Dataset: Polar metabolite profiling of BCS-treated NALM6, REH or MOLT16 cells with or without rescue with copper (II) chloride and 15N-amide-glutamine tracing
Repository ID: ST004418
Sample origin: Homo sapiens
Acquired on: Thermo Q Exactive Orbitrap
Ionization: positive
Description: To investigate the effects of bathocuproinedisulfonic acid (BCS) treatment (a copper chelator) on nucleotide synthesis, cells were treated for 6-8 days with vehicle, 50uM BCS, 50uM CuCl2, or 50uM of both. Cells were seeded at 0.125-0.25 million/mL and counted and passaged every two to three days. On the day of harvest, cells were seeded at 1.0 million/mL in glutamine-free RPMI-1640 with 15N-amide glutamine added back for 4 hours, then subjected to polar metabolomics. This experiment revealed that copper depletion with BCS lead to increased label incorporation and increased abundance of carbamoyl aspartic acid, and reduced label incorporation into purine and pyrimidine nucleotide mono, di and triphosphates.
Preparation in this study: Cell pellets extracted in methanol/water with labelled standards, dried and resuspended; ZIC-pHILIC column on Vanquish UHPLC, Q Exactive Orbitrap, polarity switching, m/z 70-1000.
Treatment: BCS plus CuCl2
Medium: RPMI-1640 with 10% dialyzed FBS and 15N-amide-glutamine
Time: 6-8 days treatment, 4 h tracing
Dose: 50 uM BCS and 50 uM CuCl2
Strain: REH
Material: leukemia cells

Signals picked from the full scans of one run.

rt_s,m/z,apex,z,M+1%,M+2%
394,262.091,3.9e5,-,-,-
394,165.114,3.5e5,-,-,-
394,335.014,1.9e5,-,-,-
394,155.129,1.2e5,-,-,-
394,90.547,1.1e5,-,-,-
394,818.928,8.6e4,-,-,-
394,691.991,8.5e4,-,-,-
394,127.098,8.3e4,-,-,-
394,219.135,8.0e4,-,-,-
395,212.056,2.8e5,-,-,-
395,99.092,1.7e5,-,-,-
397,197.056,1.6e5,-,-,-
397,304.050,7.8e4,-,-,-
398,225.087,2.5e5,-,-,-
398,152.057,2.0e5,-,-,-
398,316.040,8.2e4,-,-,-
398,264.107,8.1e4,-,-,-
398,194.045,7.6e4,-,-,-
398,207.061,7.5e4,-,-,-
398,352.017,7.4e4,-,-,-
400,380.090,2.3e5,-,-,-
400,177.087,2.1e5,-,-,-
400,155.048,1.9e5,-,-,-
400,230.066,1.9e5,-,-,-
401,217.046,8.1e5,-,-,-
401,203.067,4.7e5,-,-,-
401,191.067,2.5e5,-,-,-
401,263.087,2.5e5,-,-,-
401,187.072,2.3e5,-,-,-
401,218.066,1.6e5,-,-,-
401,128.034,1.6e5,-,-,-
401,561.073,1.1e5,-,-,-
401,200.002,9.7e4,-,-,-
401,253.082,8.3e4,-,-,-
401,209.077,7.8e4,-,-,-
403,87.092,7.9e5,-,-,-
403,130.098,2.7e5,-,-,-
403,86.084,1.6e5,-,-,-
403,97.064,1.1e5,-,-,-
404,146.118,8.5e5,-,-,-
